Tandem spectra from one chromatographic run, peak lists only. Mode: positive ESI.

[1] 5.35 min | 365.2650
343.1908 (54), 337.1183 (45), 333.1364 (53), 327.1989 (62), 323.2726 (48), 321.7430 (50), 277.0873 (42), 259.0853 (42), 250.1061 (67), 249.1171 (100), 243.0918 (42), 240.1099 (49), 233.1214 (47), 233.0740 (46), 205.0893 (45), 196.0847 (42), 189.0457 (48), 159.0665 (49)

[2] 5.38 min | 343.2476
341.3093 (59), 327.1978 (67), 323.2012 (100), 321.1914 (82), 303.1161 (64), 277.1769 (61), 277.0919 (58), 276.1111 (70), 241.0576 (59), 239.1211 (61), 236.0476 (64), 233.0715 (59), 213.0917 (78), 211.1035 (59), 205.0865 (78), 202.0201 (68), 197.0781 (61), 189.0458 (58)

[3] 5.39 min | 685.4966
643.4006 (77), 642.3359 (77), 638.0710 (77), 624.2125 (80), 607.3582 (80), 607.1032 (80), 528.7915 (74), 519.6922 (84), 507.1612 (84), 406.8075 (100), 372.1677 (85), 358.1134 (75), 356.1540 (75), 251.0875 (82), 227.8977 (85), 205.1208 (75), 189.0404 (82), 173.0923 (89)

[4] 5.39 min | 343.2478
341.3302 (54), 341.2119 (62), 334.1801 (48), 323.0798 (66), 321.1404 (64), 314.9403 (45), 296.1339 (49), 279.9771 (48), 277.1823 (45), 277.1027 (100), 267.1574 (53), 255.1560 (68), 239.1213 (48), 182.0711 (52), 163.0813 (98), 147.1160 (44), 132.8826 (48), 105.0293 (49)

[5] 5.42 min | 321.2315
321.2361 (33), 319.2226 (61), 299.1688 (35), 261.1413 (27), 259.1256 (48), 233.0732 (100), 215.0484 (29), 201.9946 (30), 190.1638 (28), 167.0402 (32), 166.0797 (36), 162.9746 (45), 161.0632 (43), 152.0526 (27), 138.0452 (35), 137.0532 (58), 130.0508 (33), 108.0293 (41)

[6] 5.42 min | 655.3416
639.2357 (54), 608.1819 (33), 569.2341 (62), 568.2327 (100), 554.2045 (42), 553.2020 (67), 552.7197 (37), 552.2281 (43), 551.2193 (69), 541.2485 (59), 540.2296 (40), 523.1887 (54), 521.2218 (33), 475.2150 (34), 371.1635 (74), 327.2027 (33), 313.2859 (33), 309.0663 (33)

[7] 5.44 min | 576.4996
574.5038 (14), 561.3933 (25), 560.3889 (35), 559.3862 (100), 447.3088 (13), 447.2635 (23), 444.3674 (14), 293.9394 (14), 279.1619 (16), 277.2156 (38), 234.1907 (18), 233.1895 (16), 215.0944 (21), 171.0604 (15), 165.0904 (13), 147.0951 (13), 145.0818 (15), 121.0647 (22)

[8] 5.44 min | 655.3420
653.2437 (27), 609.2233 (29), 596.2358 (36), 570.2270 (29), 569.2311 (55), 568.2299 (100), 553.2114 (52), 552.2438 (47), 551.2367 (40), 540.2332 (76), 539.2292 (64), 537.2079 (44), 533.2194 (36), 524.2127 (36), 523.2016 (64), 505.2165 (34), 495.2394 (38), 493.2265 (34)

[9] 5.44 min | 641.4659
638.4078 (76), 603.0255 (78), 597.3287 (100), 592.7823 (57), 575.2625 (59), 573.1500 (65), 569.2024 (60), 542.2133 (57), 509.1215 (60), 507.2732 (71), 487.8575 (60), 470.9172 (63), 461.0882 (69), 413.1619 (78), 371.1548 (60), 312.7474 (93), 189.0459 (60), 173.1367 (57)

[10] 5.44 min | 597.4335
594.3823 (62), 565.2827 (65), 549.1140 (65), 520.6998 (67), 519.0300 (75), 491.1377 (73), 486.3335 (87), 463.1716 (73), 463.0988 (100), 462.8718 (65), 423.7256 (63), 331.2217 (71), 319.2353 (68), 265.2028 (81), 262.2490 (68), 239.8758 (70), 204.9527 (67), 110.9718 (70)

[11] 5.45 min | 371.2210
369.3513 (100), 360.1574 (62), 328.1993 (79), 327.1165 (47), 313.2650 (56), 305.1501 (58), 292.1917 (39), 290.9615 (46), 263.1295 (42), 253.0781 (47), 246.1236 (58), 241.9577 (38), 238.1151 (48), 228.1020 (56), 223.1102 (40), 214.9143 (38), 174.0256 (50), 118.0735 (54)

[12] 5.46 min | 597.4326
595.2576 (100), 555.4044 (62), 537.1625 (66), 536.2068 (69), 521.1951 (64), 519.2388 (90), 501.1068 (75), 470.2181 (87), 459.8073 (62), 417.0058 (67), 400.9485 (61), 365.1335 (72), 339.1938 (69), 323.1908 (75), 299.1485 (72), 265.2483 (61), 182.9961 (80), 128.0570 (80)

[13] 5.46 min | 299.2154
277.0965 (74), 258.2765 (70), 256.2285 (57), 251.2011 (64), 233.0706 (62), 223.1549 (67), 220.9367 (57), 191.1037 (60), 189.0497 (100), 183.1116 (57), 179.1080 (57), 177.0975 (65), 173.1552 (62), 172.1301 (59), 159.1170 (86), 146.0591 (68), 133.1038 (81), 130.0737 (65)

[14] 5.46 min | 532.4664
527.2095 (16), 516.3547 (20), 515.4547 (16), 515.3578 (100), 491.1909 (15), 461.1739 (26), 424.2011 (16), 403.2312 (59), 335.1414 (15), 309.2066 (16), 233.1920 (27), 199.0985 (19), 179.1267 (15), 177.1126 (26), 147.0759 (17), 144.9860 (18), 139.0667 (16), 118.9749 (18)

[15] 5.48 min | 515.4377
513.4156 (12), 512.4121 (13), 471.3246 (14), 405.2348 (14), 404.2372 (33), 403.2338 (100), 321.2409 (15), 315.1813 (17), 279.2149 (11), 279.1517 (11), 277.2150 (28), 265.1659 (20), 233.1906 (21), 209.1139 (26), 177.1104 (60), 165.0889 (18), 147.0823 (27), 133.0871 (44)

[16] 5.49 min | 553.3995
547.6689 (72), 499.0547 (80), 486.4955 (67), 480.4744 (71), 479.1841 (66), 456.1612 (93), 442.8121 (95), 421.6673 (79), 421.0709 (74), 412.1348 (100), 406.1411 (67), 383.1544 (67), 379.1759 (89), 372.1751 (92), 299.1516 (82), 211.2047 (67), 209.1102 (67), 144.0337 (66)

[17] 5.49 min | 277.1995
270.0862 (61), 269.1124 (45), 265.1119 (62), 260.1036 (66), 251.0842 (51), 212.9900 (52), 189.0469 (100), 177.0364 (55), 175.9577 (55), 174.0701 (70), 170.0112 (49), 163.1510 (61), 159.1218 (50), 145.0194 (54), 144.0624 (63), 135.0500 (51), 131.0265 (45), 109.0639 (44)

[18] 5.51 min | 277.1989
263.2357 (32), 253.1158 (35), 242.1711 (30), 235.1067 (33), 234.0795 (33), 233.0667 (100), 216.0329 (30), 209.0497 (40), 208.0496 (35), 190.0457 (32), 189.0457 (32), 179.1104 (30), 174.0805 (38), 161.0666 (55), 160.9949 (34), 152.0587 (35), 139.0406 (38), 103.0493 (38)

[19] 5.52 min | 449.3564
442.1878 (100), 429.1662 (46), 419.1719 (44), 406.1713 (47), 401.1662 (82), 383.1534 (88), 372.1673 (45), 371.1592 (75), 367.1511 (54), 365.1476 (53), 335.1299 (50), 322.1251 (46), 310.6811 (43), 219.1445 (50), 214.0513 (43), 171.0636 (73), 158.9960 (42), 156.0739 (48)

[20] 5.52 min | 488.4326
472.3348 (33), 471.3326 (100), 442.1913 (45), 424.1833 (43), 420.1796 (19), 419.1782 (67), 407.1748 (18), 406.1684 (21), 402.1767 (18), 401.1643 (52), 383.1534 (93), 366.1478 (20), 365.1469 (78), 361.2181 (24), 359.2039 (55), 357.1157 (13), 232.0894 (12), 186.9229 (13)

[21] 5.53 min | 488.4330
472.3320 (27), 471.3315 (100), 462.6913 (18), 443.1924 (49), 442.1891 (37), 425.1757 (19), 424.1789 (50), 419.1765 (36), 407.1768 (25), 406.1683 (64), 402.1671 (28), 401.1591 (20), 383.1547 (96), 365.1465 (75), 359.2067 (56), 321.2419 (20), 233.1917 (38), 177.1078 (24)

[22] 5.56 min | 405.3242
401.1723 (53), 388.1779 (38), 387.1653 (100), 386.0970 (53), 366.1546 (35), 365.1367 (51), 329.2035 (36), 315.0989 (38), 313.7157 (34), 282.9918 (36), 244.0981 (53), 213.0422 (35), 199.0974 (37), 176.1135 (42), 171.0636 (43), 152.0599 (37), 147.8490 (40), 98.0331 (39)

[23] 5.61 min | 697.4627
640.2486 (6), 625.4004 (6), 581.1812 (6), 570.2181 (7), 539.2114 (6), 539.1282 (6), 397.1672 (7), 374.1316 (6), 373.1852 (6), 373.1546 (8), 372.1643 (35), 371.1592 (100), 369.0907 (6), 285.1383 (6), 271.0773 (7), 143.0799 (6), 137.0927 (6), 69.9533 (6)

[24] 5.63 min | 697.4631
695.3143 (10), 666.3874 (9), 657.0347 (9), 637.5875 (9), 608.2109 (9), 606.7149 (9), 599.2529 (14), 553.2435 (11), 549.2111 (10), 429.1619 (8), 372.2026 (8), 372.1648 (37), 371.1623 (100), 370.7595 (11), 348.1988 (8), 265.9646 (9), 226.9489 (11), 213.0450 (9)

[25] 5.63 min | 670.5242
668.2435 (67), 667.2463 (62), 654.2292 (70), 637.2272 (39), 609.2491 (61), 596.2654 (38), 584.2700 (38), 582.2159 (100), 578.2108 (57), 565.1966 (48), 549.2209 (59), 538.2554 (67), 537.2499 (40), 514.1939 (40), 511.2309 (38), 508.2455 (38), 361.2303 (55), 287.1581 (39)

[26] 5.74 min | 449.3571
447.0404 (16), 424.1886 (17), 413.1804 (16), 401.1677 (37), 383.1557 (56), 371.1600 (48), 365.1430 (49), 246.9660 (31), 244.9711 (93), 242.9742 (100), 206.9990 (54), 206.0844 (35), 205.0790 (96), 188.0541 (26), 181.0019 (21), 179.0030 (38), 171.0656 (23), 143.0221 (30)

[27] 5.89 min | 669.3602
595.2120 (14), 570.2399 (16), 569.2311 (42), 568.2312 (100), 554.2064 (19), 553.2079 (34), 551.2305 (36), 540.2286 (32), 539.2278 (25), 536.2116 (20), 535.1959 (13), 533.2137 (17), 524.2343 (19), 524.2121 (13), 523.1982 (45), 491.2059 (20), 372.1686 (17), 371.1627 (17)

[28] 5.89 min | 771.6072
769.4689 (87), 768.5419 (78), 751.7113 (51), 709.3241 (47), 693.0322 (47), 646.0056 (58), 612.2851 (62), 498.9066 (48), 478.3075 (46), 401.1660 (100), 383.1526 (48), 371.1549 (70), 366.1633 (50), 363.1914 (54), 299.1920 (48), 164.0746 (57), 147.1139 (44), 106.0709 (46)

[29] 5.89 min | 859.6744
855.4388 (100), 803.4235 (53), 797.4216 (47), 727.7989 (51), 720.3661 (77), 641.0682 (58), 621.0668 (45), 589.3306 (48), 525.0665 (51), 493.1889 (44), 450.3808 (45), 440.1515 (62), 371.1599 (73), 349.1903 (44), 333.0594 (43), 255.9886 (43), 195.1156 (44), 177.1101 (52)

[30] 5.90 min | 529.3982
527.2851 (76), 527.2518 (92), 526.8328 (84), 526.2967 (94), 486.1650 (79), 472.3202 (81), 467.1702 (68), 443.1585 (68), 435.1930 (75), 423.7569 (71), 415.2382 (76), 406.1737 (100), 405.1820 (84), 403.2239 (75), 343.1513 (67), 309.1669 (67), 178.1657 (67), 175.1188 (65)

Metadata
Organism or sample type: Cyanobacteria
Instrument: maXis
Preparation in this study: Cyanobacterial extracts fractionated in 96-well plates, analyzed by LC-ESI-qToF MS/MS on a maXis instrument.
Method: LC-ESI-qToF MS/MS, maXis
Title: Cyanobacteria
Accession: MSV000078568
